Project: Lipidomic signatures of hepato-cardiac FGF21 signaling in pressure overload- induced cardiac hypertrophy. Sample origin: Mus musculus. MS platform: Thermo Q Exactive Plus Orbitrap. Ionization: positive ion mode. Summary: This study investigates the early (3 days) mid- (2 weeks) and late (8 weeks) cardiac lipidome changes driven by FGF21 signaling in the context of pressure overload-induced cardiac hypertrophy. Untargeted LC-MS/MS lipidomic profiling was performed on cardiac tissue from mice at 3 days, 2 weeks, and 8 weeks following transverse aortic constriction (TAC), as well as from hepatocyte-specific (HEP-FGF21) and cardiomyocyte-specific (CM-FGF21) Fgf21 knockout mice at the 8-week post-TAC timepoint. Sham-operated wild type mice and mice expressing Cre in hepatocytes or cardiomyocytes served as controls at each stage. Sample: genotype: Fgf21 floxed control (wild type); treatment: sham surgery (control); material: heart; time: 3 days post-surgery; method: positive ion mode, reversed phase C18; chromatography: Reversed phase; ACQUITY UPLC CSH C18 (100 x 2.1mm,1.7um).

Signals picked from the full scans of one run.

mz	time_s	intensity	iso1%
746.512	392	7.9e5	60
164.143	392	4.1e5	-
204.854	392	2.6e5	-
752.520	392	1.9e5	40
810.560	392	1.7e5	-
204.977	392	1.6e5	-
161.107	392	1.4e5	-
204.983	392	1.3e5	-
803.578	392	1.3e5	-
1250.813	392	1.2e5	-
768.553	392	1.1e5	-
909.491	392	1.0e5	-
204.980	392	8.8e4	-
229.227	392	8.6e4	-
205.103	392	7.6e4	-
205.105	392	7.4e4	-
854.563	393	1.8e6	50
829.534	393	3.0e5	-
870.540	393	1.8e5	-
831.555	393	1.5e5	-
204.852	393	1.5e5	-
653.541	393	1.3e5	-
486.354	393	1.3e5	-
811.587	393	1.2e5	-
796.579	393	1.2e5	-
167.117	393	1.1e5	-
718.519	393	7.5e4	-
330.263	393	7.3e4	-
476.306	393	7.3e4	-
171.185	394	8.6e5	-
690.544	394	2.8e5	42
458.471	394	9.9e4	-
326.377	394	8.1e4	-
327.200	394	7.0e4	-
167.154	395	1.3e6	-
195.122	395	1.7e5	-
854.543	395	1.3e5	-
735.571	395	1.1e5	-
282.278	395	9.2e4	-
659.544	395	9.2e4	-
332.206	395	8.6e4	-
153.091	395	7.8e4	-
890.615	395	1.6e5	44
452.394	395	9.9e4	-
222.112	395	9.7e4	-
753.528	395	8.6e4	-
890.637	396	8.8e5	64
651.534	396	7.7e5	-
858.523	396	6.3e5	52
774.543	396	3.6e5	48
923.648	396	3.3e5	63
846.562	396	1.9e5	50
152.070	396	1.4e5	-
210.196	396	1.3e5	-
242.284	396	1.2e5	-
305.302	396	1.1e5	-
817.554	396	1.1e5	-
424.362	396	1.0e5	-
662.531	396	8.3e4	-
160.133	396	6.6e4	-
659.491	397	1.0e6	85
171.185	397	1.0e6	-
169.170	397	9.4e5	-
439.996	397	5.6e5	92
793.593	397	3.9e5	-
199.180	397	2.4e5	-
1317.974	397	2.1e5	96
751.571	397	1.4e5	-
937.664	397	1.1e5	-
661.528	397	1.1e5	-
214.227	397	1.0e5	-
300.144	397	9.3e4	-
328.196	397	9.1e4	-
394.352	397	7.8e4	-
502.373	397	7.5e4	-
408.367	397	6.8e4	-
432.237	397	6.6e4	-
186.058	398	4.6e5	-
792.715	398	2.0e5	-
876.620	398	1.7e5	-
178.159	398	1.5e5	-
186.196	398	7.0e4	-
864.621	399	1.9e6	53
809.560	399	6.2e5	-
184.180	399	1.5e5	-
865.604	399	1.5e5	-
805.598	399	1.2e5	-
180.138	399	1.2e5	-
432.295	399	7.4e4	-
402.284	399	7.0e4	-
404.263	399	6.8e4	-
850.604	400	4.7e5	-
911.574	400	3.5e5	55
536.165	400	3.0e5	33
212.212	400	2.1e5	-
939.677	400	1.5e5	-
589.518	400	1.3e5	-
502.315	400	1.1e5	-
396.331	400	1.1e5	-
374.253	400	1.0e5	-
376.232	400	1.0e5	-
346.221	400	8.5e4	-
388.268	400	8.3e4	-
406.279	400	8.2e4	-
364.232	400	7.7e4	-
494.565	400	7.6e4	-
348.237	400	7.5e4	-
390.284	400	7.3e4	-
734.512	401	1.5e6	51
909.545	401	4.7e5	66
194.117	401	4.7e5	-
740.558	401	2.1e5	-
338.341	401	1.9e5	-
790.606	401	1.8e5	-
344.227	401	1.5e5	-
754.536	401	1.2e5	-
791.710	401	9.5e4	-
360.237	401	9.1e4	-
227.127	401	9.1e4	-
156.138	401	8.4e4	-
316.211	401	7.5e4	-
288.180	401	7.3e4	-
474.284	401	6.9e4	-
932.620	403	7.3e5	63
704.526	403	5.3e5	-
818.603	403	4.5e5	67
752.559	403	3.9e5	53
974.668	403	3.8e5	-
946.637	403	3.4e5	73
745.558	403	2.3e5	-
240.243	403	1.5e5	-
318.190	403	1.3e5	-
399.250	403	1.1e5	-
776.523	403	1.0e5	-
887.542	405	1.8e6	47
341.304	405	7.0e5	-
645.544	405	4.4e5	38
884.614	405	4.0e5	45
830.550	405	3.4e5	-
804.591	405	3.2e5	-
583.323	405	2.7e5	-
361.273	405	2.7e5	-
988.683	405	2.6e5	-
163.075	405	2.4e5	-
415.210	405	1.9e5	-
170.173	405	1.4e5	-
787.504	407	5.4e5	-
1496.065	407	4.0e5	79
778.537	407	3.5e5	70
872.680	407	3.5e5	-
623.457	407	3.1e5	-
879.656	407	2.8e5	-
763.831	407	2.2e5	-
355.284	407	1.2e5	-
183.101	407	1.1e5	-
840.621	408	1.7e6	55
858.580	408	1.7e6	54
865.642	408	1.3e6	49
930.605	408	1.0e6	64
652.537	408	4.9e5	-
193.489	408	4.8e5	-
913.578	408	4.8e5	-
826.604	408	4.7e5	-
958.630	408	4.7e5	-
840.573	408	4.1e5	58
851.607	408	2.8e5	48
191.255	408	2.8e5	-
783.289	408	2.2e5	-
191.253	408	2.0e5	-
371.314	408	1.8e5	-
198.607	408	1.3e5	-
300.201	408	1.1e5	-
330.336	408	9.3e4	-
653.550	410	1.3e6	64
623.470	410	8.3e5	-
193.366	410	8.0e5	-
624.479	410	7.0e5	30
195.767	410	5.7e5	-
193.364	410	5.2e5	-
195.764	410	3.9e5	-
798.540	410	3.9e5	-
193.491	410	3.7e5	-
193.494	410	3.6e5	-
605.097	410	3.0e5	-
193.487	410	3.0e5	-
899.646	410	2.7e5	-
193.617	410	2.2e5	-
486.502	410	2.0e5	-
193.615	410	1.8e5	-
514.534	410	1.7e5	-
794.594	410	1.7e5	-
283.174	410	1.5e5	-
659.543	410	1.5e5	-
228.195	410	1.1e5	-
836.525	411	6.7e5	-
765.221	411	2.2e5	-
764.760	411	2.2e5	-
840.602	411	1.6e5	-
786.502	412	8.4e5	-
866.623	413	4.9e5	44
